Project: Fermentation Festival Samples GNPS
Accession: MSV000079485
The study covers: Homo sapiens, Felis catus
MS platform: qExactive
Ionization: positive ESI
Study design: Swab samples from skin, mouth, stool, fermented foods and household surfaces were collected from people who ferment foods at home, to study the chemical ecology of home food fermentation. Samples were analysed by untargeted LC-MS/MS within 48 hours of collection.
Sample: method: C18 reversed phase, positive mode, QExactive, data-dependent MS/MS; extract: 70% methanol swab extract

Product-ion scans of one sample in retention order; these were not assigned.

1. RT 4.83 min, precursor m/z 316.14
mz,intensity
149.0596,100
150.0629,98
105.0337,24
106.0370,14

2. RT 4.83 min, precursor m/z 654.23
mz,intensity
338.1075,100
339.1100,96
340.1126,53
337.1041,53

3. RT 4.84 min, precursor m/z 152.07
mz,intensity
152.0675,100
106.0371,23
108.0414,22
107.0396,9
105.0337,6

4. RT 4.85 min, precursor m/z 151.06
mz,intensity
107.0395,100
105.0338,73
106.0371,58

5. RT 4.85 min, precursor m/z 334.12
mz,intensity
149.0596,100
105.0337,99
197.0119,22
267.0535,17
150.0629,17
179.0013,15
151.0649,9
106.0371,5
215.0225,5
327.0534,4

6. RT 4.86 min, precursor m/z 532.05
mz,intensity
149.0595,100
105.0337,57
334.0956,43
125.0960,30
109.1015,30
254.0941,29
206.1656,28
294.1021,25
129.9349,25

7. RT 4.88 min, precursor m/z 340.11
mz,intensity
340.1127,100
259.1688,27
105.0337,11
149.0598,9
208.9896,2
171.0051,2
109.1014,1
267.0538,1
329.9345,1
117.9111,1

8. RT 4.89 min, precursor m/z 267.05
mz,intensity
197.0119,100
215.0223,32
179.0013,21
267.0533,12
105.0337,10
225.1842,4
249.1839,4
214.9850,4
209.1160,3
107.0857,3

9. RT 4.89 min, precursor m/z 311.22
mz,intensity
293.2104,100
155.1064,84
275.2001,69
109.1013,55
137.0961,49
151.1116,42
133.1012,40
119.0855,40
123.0803,40
121.1014,32

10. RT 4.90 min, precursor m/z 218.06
mz,intensity
105.0337,100
197.0119,49
215.0223,16
179.0012,11
106.0371,2

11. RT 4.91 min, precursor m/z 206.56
mz,intensity
105.0337,100
197.0118,55
179.0011,13
106.0370,3
160.9900,2

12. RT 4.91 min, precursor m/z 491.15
mz,intensity
149.0596,100
475.1055,81
105.0337,75
334.0956,63
371.0798,28
267.0535,11
197.0120,11
476.1079,10
273.0765,7
345.0643,5

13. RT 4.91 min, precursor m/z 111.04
mz,intensity
111.0805,100
111.0445,42
111.0919,25

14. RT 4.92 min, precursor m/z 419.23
mz,intensity
187.0234,100
169.0129,63
141.0180,59
159.0286,58
215.0183,16
123.0077,14
225.0754,4
243.0863,3
197.0806,3

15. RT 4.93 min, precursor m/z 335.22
mz,intensity
105.0337,100
149.0596,93
335.2186,88
150.0629,42
267.0535,21
151.0652,20
106.0371,18
197.0122,17
246.2300,11
152.0677,10

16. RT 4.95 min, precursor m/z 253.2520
mz,intensity
109.1013,100
123.1168,67
155.1428,66
141.1271,63
217.1949,36
137.1322,36
253.2521,27
133.1011,24
135.1167,23
111.1169,21

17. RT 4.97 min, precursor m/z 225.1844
mz,intensity
197.1898,100
189.1635,64
105.0338,58
109.1015,52
133.1010,33
123.1170,26
207.1740,25
107.0858,21
147.1165,19
119.0858,16

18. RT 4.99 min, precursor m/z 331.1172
mz,intensity
149.0596,100
165.0545,91
121.0285,43
105.0337,30

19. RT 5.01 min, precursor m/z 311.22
mz,intensity
293.2107,100
275.2004,20
125.0961,16
109.1014,12
247.2053,12
167.1065,12
165.1271,11
121.1012,10
163.1113,9
149.0960,8

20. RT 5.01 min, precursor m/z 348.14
mz,intensity
149.0596,100
165.0545,90
121.0285,24
105.0338,19

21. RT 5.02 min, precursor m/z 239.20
mz,intensity
203.1793,100
109.1014,74
123.1169,45
133.1011,43
221.1897,43
121.1013,41
147.1167,40
105.0338,31
119.0856,27
137.1325,26

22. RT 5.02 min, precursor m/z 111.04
mz,intensity
111.0806,100
111.0443,40
111.0921,22
111.1167,5
111.0558,5

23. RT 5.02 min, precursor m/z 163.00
mz,intensity
139.9820,100
116.9663,28
105.0338,24

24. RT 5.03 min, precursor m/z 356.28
mz,intensity
296.2579,100
128.1434,99
356.2793,51
261.2209,31
170.1536,25
338.2696,24
292.2347,23
154.1224,23
172.1327,22
279.2315,21

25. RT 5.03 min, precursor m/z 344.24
mz,intensity
270.1694,100
193.1221,56
196.0966,24
291.1950,17
156.1018,7
214.1070,6
126.0913,5
171.1013,4
165.0906,3
245.1894,3

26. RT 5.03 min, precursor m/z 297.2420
mz,intensity
109.1014,100
135.1167,95
279.2313,80
127.1117,74
121.1012,60
107.0857,55
123.1169,52
261.2209,51
153.1272,48
169.1221,43

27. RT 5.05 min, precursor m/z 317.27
mz,intensity
109.1014,100
123.1169,58
245.2260,57
155.1429,56
133.1010,55
141.1272,55
147.1167,49
161.1323,45
111.1170,43
107.0857,42

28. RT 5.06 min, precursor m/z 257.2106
mz,intensity
109.1013,100
203.1793,61
123.1169,53
121.1014,42
133.1010,33
211.2053,32
147.1171,31
137.0958,28
221.1902,28
111.1171,27

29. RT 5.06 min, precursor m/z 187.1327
mz,intensity
123.1169,100
133.1012,41
187.1316,21
178.1112,18
109.1015,9
151.1116,9
169.1057,9
111.0807,8
105.0700,6
123.0807,5

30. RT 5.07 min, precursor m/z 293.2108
mz,intensity
293.2105,100
179.1428,27
149.0959,25
163.1115,23
247.2051,22
275.1999,19
223.1327,17
151.1116,10
109.1014,8
145.1010,7
